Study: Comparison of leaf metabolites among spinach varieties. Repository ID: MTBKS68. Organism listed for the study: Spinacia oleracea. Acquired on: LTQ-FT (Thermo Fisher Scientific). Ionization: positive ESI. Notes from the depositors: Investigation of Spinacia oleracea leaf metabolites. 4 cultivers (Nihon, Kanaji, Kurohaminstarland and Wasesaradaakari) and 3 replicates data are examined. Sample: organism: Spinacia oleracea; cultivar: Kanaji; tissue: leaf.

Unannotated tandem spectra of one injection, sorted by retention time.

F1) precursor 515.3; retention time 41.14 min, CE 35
strong (>30%): 353.3 419.2 437.3 461.3 497.3
medium (5-30%): 335.1 350.4 363.0 371.0 377.4 387.3 396.7 423.2 443.4 469.5 479.2 503.7 506.1

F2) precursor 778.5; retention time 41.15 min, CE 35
strong (>30%): 291.4 500.4 508.6 518.4 595.4 603.7 616.1 655.3 761.4
medium (5-30%): 337.4 365.1 390.6 495.0 609.6 638.0 728.6 735.3 759.4

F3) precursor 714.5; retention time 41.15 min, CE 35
strong (>30%): 573.5
medium (5-30%): 572.9

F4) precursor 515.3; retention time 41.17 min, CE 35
strong (>30%): 341.9 350.3 353.2 419.4 423.6 479.3 497.0 497.7 505.8
medium (5-30%): 283.4 344.2 371.2 405.0 437.3 455.2 461.4 463.4 504.3

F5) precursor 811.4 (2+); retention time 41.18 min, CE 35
strong (>30%): 680.2 736.8
medium (5-30%): 666.5 680.9 722.7 788.3 793.9 1066.5 1164.6 1165.5 1166.5 1222.5
weak (<5%): 723.4 727.7 737.9 788.9 793.2 1065.5

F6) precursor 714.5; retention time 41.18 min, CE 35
strong (>30%): 573.4

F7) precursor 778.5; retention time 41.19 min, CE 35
strong (>30%): 500.3 518.3 653.1 761.1
medium (5-30%): 306.2 353.2 382.3 415.0 448.4 473.2 497.3 595.4 616.3 637.4 649.6 658.2 671.6 760.2

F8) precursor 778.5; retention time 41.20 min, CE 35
strong (>30%): 500.3 518.3
medium (5-30%): 345.5 353.1 553.5 579.5 584.5 585.3 595.1 597.3 615.4 621.3 680.3 698.8 714.1 719.4 727.4 761.4

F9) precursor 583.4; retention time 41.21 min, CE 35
strong (>30%): 491.3
medium (5-30%): 221.2 385.3 399.3 425.4 565.3
weak (<5%): 207.2 261.2 357.2 377.2 390.3 477.1 547.4

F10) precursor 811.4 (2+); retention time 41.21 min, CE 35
strong (>30%): 680.3 736.9
medium (5-30%): 666.2 681.1 722.7 728.1 737.9 788.3 789.0 793.6 1066.4 1164.4 1165.5 1222.4
weak (<5%): 666.9 723.6 1065.4 1166.5

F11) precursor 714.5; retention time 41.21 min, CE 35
strong (>30%): 573.4

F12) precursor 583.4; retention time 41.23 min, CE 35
strong (>30%): 491.3
medium (5-30%): 221.2 385.3 399.3 425.3 477.2 565.3
weak (<5%): 207.2 209.2 364.3 377.2 547.5

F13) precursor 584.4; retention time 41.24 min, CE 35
strong (>30%): 491.3 492.3
medium (5-30%): 207.3 209.3 221.2 222.2 377.2 385.3 386.3 390.3 399.2 425.3 426.3 477.3 565.3 566.3
weak (<5%): 378.3 430.2

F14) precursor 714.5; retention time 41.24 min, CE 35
strong (>30%): 573.5
medium (5-30%): 572.8

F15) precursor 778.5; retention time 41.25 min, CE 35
strong (>30%): 500.2 518.1
medium (5-30%): 280.0 300.5 307.2 331.4 421.8 439.2 440.8 453.3 631.0 650.5 657.3 680.5 696.4 700.9 718.4 760.3

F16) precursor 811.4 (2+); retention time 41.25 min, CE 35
strong (>30%): 680.5 736.9
medium (5-30%): 666.2 666.9 679.8 722.8 723.4 728.0 788.5 793.4 1066.5 1164.6 1165.5 1222.6
weak (<5%): 995.4 1065.5 1166.5 1221.7

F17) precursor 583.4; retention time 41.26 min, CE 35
strong (>30%): 491.3
medium (5-30%): 221.3 377.2 399.3 425.4 565.3
weak (<5%): 207.1 209.2 364.1 385.3 477.4

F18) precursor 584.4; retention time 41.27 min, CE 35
strong (>30%): 492.4
medium (5-30%): 221.2 222.2 400.3 425.5 426.4 491.3 565.6 566.4
weak (<5%): 209.2 210.2 365.3 378.3 386.3 477.3 478.4

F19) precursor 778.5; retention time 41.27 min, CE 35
strong (>30%): 500.2 518.3 637.3 654.6 718.6 760.6 761.3
medium (5-30%): 278.0 382.3 404.9 410.5 411.4 441.3 508.4 521.5 522.4 595.2 666.5

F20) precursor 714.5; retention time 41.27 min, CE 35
strong (>30%): 573.4

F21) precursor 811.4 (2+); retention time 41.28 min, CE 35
strong (>30%): 680.2 736.8
medium (5-30%): 666.4 681.0 722.8 728.2 737.5 788.5 794.0 1066.4 1164.6 1165.5 1166.5 1222.5
weak (<5%): 793.3 995.5 1065.3 1221.6

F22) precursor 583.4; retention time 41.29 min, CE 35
strong (>30%): 491.3
medium (5-30%): 221.2 399.3 425.4 565.4
weak (<5%): 207.3 209.2 375.4 377.3 385.3 477.4 547.4

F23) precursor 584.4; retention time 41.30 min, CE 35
strong (>30%): 492.3
medium (5-30%): 221.1 222.2 426.3 491.3 565.3 566.4
weak (<5%): 249.3 386.4 400.4 425.3 478.4

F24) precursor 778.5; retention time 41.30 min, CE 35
strong (>30%): 500.2 518.3
medium (5-30%): 283.3 311.2 397.0 500.8 522.4 523.6 549.3 558.7 595.8 600.2 621.5 637.6 641.3 678.0 715.1 760.0

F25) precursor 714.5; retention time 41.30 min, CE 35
strong (>30%): 573.4

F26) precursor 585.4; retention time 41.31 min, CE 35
strong (>30%): 492.5 493.4
medium (5-30%): 221.2 222.2 400.3 426.3 427.3 479.3 491.6 567.4
weak (<5%): 366.4 377.4 379.4 391.4 401.3 511.4 549.4 566.6

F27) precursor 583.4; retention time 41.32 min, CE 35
strong (>30%): 491.3
medium (5-30%): 221.2 399.4 425.4 565.4
weak (<5%): 209.3 235.3 364.3 377.3 385.1 477.5

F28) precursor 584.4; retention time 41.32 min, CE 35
strong (>30%): 492.4
medium (5-30%): 221.1 222.1 426.3 491.3 566.4
weak (<5%): 207.2 248.1 386.3 400.3 425.4 478.3

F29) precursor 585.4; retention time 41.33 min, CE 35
strong (>30%): 492.3 493.3
medium (5-30%): 221.2 222.2 401.3 426.2 427.4 491.5 566.3 567.4
weak (<5%): 209.3 223.2 235.4 377.3 386.3 387.4 479.4 549.4

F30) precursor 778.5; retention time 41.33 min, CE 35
strong (>30%): 440.9 500.3 518.2 595.4 617.4
medium (5-30%): 369.1 455.3 474.6 512.2 522.4 600.8 606.6 636.2 679.4 735.1 742.4 756.0 760.3

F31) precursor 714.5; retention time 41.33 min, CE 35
strong (>30%): 573.4

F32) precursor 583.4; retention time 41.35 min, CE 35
strong (>30%): 491.3
medium (5-30%): 221.2 399.3 425.3 565.4
weak (<5%): 209.3 364.3 377.3 385.3 477.3 547.4

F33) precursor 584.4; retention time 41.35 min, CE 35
strong (>30%): 492.3
medium (5-30%): 221.1 222.2 426.4 478.4 491.3 565.4 566.4
weak (<5%): 378.4 399.4 400.4 425.2 548.2

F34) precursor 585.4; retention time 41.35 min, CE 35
strong (>30%): 492.3 493.3
medium (5-30%): 221.2 222.3 401.3 426.1 427.3 567.5
weak (<5%): 209.2 223.3 378.3 386.3 387.3 400.4 479.3

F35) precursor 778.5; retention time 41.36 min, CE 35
strong (>30%): 500.4 566.3
medium (5-30%): 251.2 307.2 348.4 385.3 502.5 518.2 661.5 679.5 742.4
weak (<5%): 455.5 641.5

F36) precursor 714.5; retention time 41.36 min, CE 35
strong (>30%): 573.4

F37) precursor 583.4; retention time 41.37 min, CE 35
strong (>30%): 491.3
medium (5-30%): 221.2 399.3 425.4 565.4
weak (<5%): 359.2 364.3 377.2 385.2 477.4

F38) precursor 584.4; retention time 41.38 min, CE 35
strong (>30%): 491.4 492.3
medium (5-30%): 221.2 222.3 400.3 426.4 566.4
weak (<5%): 209.3 210.3 247.1 378.4 385.3 386.4 399.4 425.3 478.4 548.5

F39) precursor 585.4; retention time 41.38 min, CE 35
strong (>30%): 492.3 493.4
medium (5-30%): 221.2 222.3 223.3 379.3 401.3 426.4 427.4 479.4 491.6 567.5
weak (<5%): 210.2 359.3 377.5 387.4 400.2 549.5

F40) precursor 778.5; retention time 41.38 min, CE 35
strong (>30%): 500.3 518.4
medium (5-30%): 319.2 440.2 444.4 455.4 573.0 585.6 595.4 608.0 617.1 637.4 665.4 700.7 718.0 746.1 760.8
weak (<5%): 664.2

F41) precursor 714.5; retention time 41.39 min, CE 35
strong (>30%): 573.4

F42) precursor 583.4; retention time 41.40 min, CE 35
strong (>30%): 491.3
medium (5-30%): 221.2 385.3 399.4 425.2 565.4
weak (<5%): 209.3 275.3 377.2 477.4 547.4

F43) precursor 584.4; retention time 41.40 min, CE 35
strong (>30%): 491.4 492.4
medium (5-30%): 221.3 222.2 386.3 426.3 478.4 566.4
weak (<5%): 365.2 376.3 385.4 399.4 400.4 548.3

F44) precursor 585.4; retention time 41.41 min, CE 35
strong (>30%): 492.3 493.3
medium (5-30%): 221.1 222.2 401.3 426.4 427.3 479.4 491.5 567.3
weak (<5%): 223.2 234.2 235.2 378.3 386.5 387.4 400.3

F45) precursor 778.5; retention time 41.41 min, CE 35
strong (>30%): 500.4
medium (5-30%): 285.0 335.4 338.6 399.6 595.4 614.5 638.3 655.4 700.4 706.4 737.5 760.6
weak (<5%): 380.9 637.4 675.5

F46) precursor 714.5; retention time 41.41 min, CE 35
strong (>30%): 573.4

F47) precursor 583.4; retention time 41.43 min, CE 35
strong (>30%): 491.3
medium (5-30%): 221.3 425.3 565.4
weak (<5%): 247.3 377.2 385.3 399.2 477.3

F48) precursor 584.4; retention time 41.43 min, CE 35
strong (>30%): 491.4 492.3
medium (5-30%): 221.2 222.2 426.3 478.3 565.5 566.4
weak (<5%): 207.2 364.3 365.3 376.2 378.2 385.3 386.4 400.3 425.2 548.4

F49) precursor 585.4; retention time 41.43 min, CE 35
strong (>30%): 492.2 493.4
medium (5-30%): 221.3 222.3 426.4 427.3 567.5
weak (<5%): 235.2 263.3 365.4 377.3 379.3 386.4 387.5 400.4 401.3 478.5 549.3

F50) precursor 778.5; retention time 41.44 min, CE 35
strong (>30%): 500.4 518.2 637.3
medium (5-30%): 306.9 480.8 504.7 573.5 595.3 616.4 646.8 663.3 695.2 735.2 742.5
weak (<5%): 443.1 444.1 666.3 705.1

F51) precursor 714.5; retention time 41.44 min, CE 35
strong (>30%): 573.3

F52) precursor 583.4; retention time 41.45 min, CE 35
strong (>30%): 491.3
medium (5-30%): 221.3 385.3 399.3 425.3 565.3
weak (<5%): 207.3 235.2 247.2 377.2 477.4 547.4

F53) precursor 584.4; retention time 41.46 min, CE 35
strong (>30%): 491.4 492.3
medium (5-30%): 221.1 222.3 378.2 400.3 425.3 426.4 478.3 565.7 566.4
weak (<5%): 235.3 386.2 399.4 548.4

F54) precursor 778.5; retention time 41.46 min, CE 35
strong (>30%): 500.4 553.5 616.4 628.7
medium (5-30%): 255.3 385.1 432.1 455.2 474.6 498.1 518.2 595.3 605.3 680.4 690.3 706.5 719.0 756.8

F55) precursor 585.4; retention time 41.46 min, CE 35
strong (>30%): 492.3 493.4
medium (5-30%): 221.1 222.1 378.3 400.4 426.3 427.3 479.3 491.2 566.4 567.5
weak (<5%): 209.2 223.2 250.3 377.3 391.2 401.3

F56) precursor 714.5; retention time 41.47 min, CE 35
strong (>30%): 573.4

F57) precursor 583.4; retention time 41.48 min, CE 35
strong (>30%): 491.3
medium (5-30%): 221.3 385.3 399.3 425.3 477.4 565.4
weak (<5%): 209.3 249.4 377.3 438.2

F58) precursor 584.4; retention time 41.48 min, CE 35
strong (>30%): 492.3
medium (5-30%): 221.2 222.3 400.3 426.3 478.3 491.3 565.5 566.4
weak (<5%): 207.1 209.1 378.2 385.2 386.3 399.3 425.3 510.3 548.4

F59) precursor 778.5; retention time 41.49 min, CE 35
strong (>30%): 500.4 518.2
medium (5-30%): 370.4 388.3 455.5 477.3 504.4 630.3 666.6 703.3 716.9 718.7 734.5 755.7 759.7 760.5
weak (<5%): 618.7 746.0

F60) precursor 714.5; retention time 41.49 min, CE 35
strong (>30%): 573.4

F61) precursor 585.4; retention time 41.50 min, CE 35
strong (>30%): 492.3 493.4 567.4
medium (5-30%): 221.2 222.2 376.6 378.3 386.3 401.4 426.3 427.3 479.5 491.6 549.5 566.3
weak (<5%): 207.3 400.4 478.4

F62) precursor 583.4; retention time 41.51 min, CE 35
strong (>30%): 491.3
medium (5-30%): 221.3 425.3 565.4
weak (<5%): 377.2 385.3 399.3 477.2

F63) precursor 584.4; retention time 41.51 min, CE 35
strong (>30%): 491.3 492.3
medium (5-30%): 221.3 222.3 400.3 426.3 478.4 565.4 566.5
weak (<5%): 247.2 248.2 359.9 365.3 378.3 385.3 386.3 425.3

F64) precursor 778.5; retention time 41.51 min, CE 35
strong (>30%): 500.4 518.2 760.4
medium (5-30%): 454.3 473.1 474.1 523.2 566.5 591.0 604.5 616.0 616.8 635.8 638.6 718.9 734.4 743.1 761.7

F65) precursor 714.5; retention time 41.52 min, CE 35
strong (>30%): 573.4

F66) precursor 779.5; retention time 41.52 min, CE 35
strong (>30%): 500.4 518.4 734.8
medium (5-30%): 390.9 406.5 455.7 501.3 519.5 543.2 561.2 637.3 719.3 720.7 735.9 746.9 761.4 765.2
weak (<5%): 463.2

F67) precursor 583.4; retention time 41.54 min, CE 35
strong (>30%): 491.3
medium (5-30%): 221.1 385.2 399.3 425.4 565.3
weak (<5%): 207.2 209.2 364.3 377.3

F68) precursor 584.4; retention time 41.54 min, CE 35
strong (>30%): 491.3 492.3
medium (5-30%): 221.2 377.2 400.4 426.3 565.5 566.4
weak (<5%): 222.2 378.3 386.2 399.3 425.3 430.3 431.4 477.2 478.5 548.5

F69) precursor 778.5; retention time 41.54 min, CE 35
strong (>30%): 500.4 518.4 553.3
medium (5-30%): 498.4 556.3 595.3 609.4 684.4 746.1
weak (<5%): 441.7 504.4 505.5 637.6 660.3 680.3

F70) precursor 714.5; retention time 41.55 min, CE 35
strong (>30%): 573.4

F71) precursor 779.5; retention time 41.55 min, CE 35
strong (>30%): 500.5 501.4 518.3
medium (5-30%): 259.2 331.2 365.2 454.9 504.6 595.4 596.6 621.3 638.1 703.2 717.3 732.2 734.1 742.6 757.4

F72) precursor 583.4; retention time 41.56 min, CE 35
strong (>30%): 491.3
medium (5-30%): 221.3 385.4 399.3 425.3 565.3
weak (<5%): 209.2 223.2 364.3 477.3

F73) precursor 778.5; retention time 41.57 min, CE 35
strong (>30%): 500.2 518.4 636.6
medium (5-30%): 282.3 441.4 573.9 595.4 696.1 732.2

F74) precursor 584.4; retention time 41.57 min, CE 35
strong (>30%): 491.3 492.3 565.3 566.3
medium (5-30%): 207.4 209.3 221.1 222.1 235.3 377.3 378.2 385.3 386.3 425.3 426.3 477.2 478.4 509.3
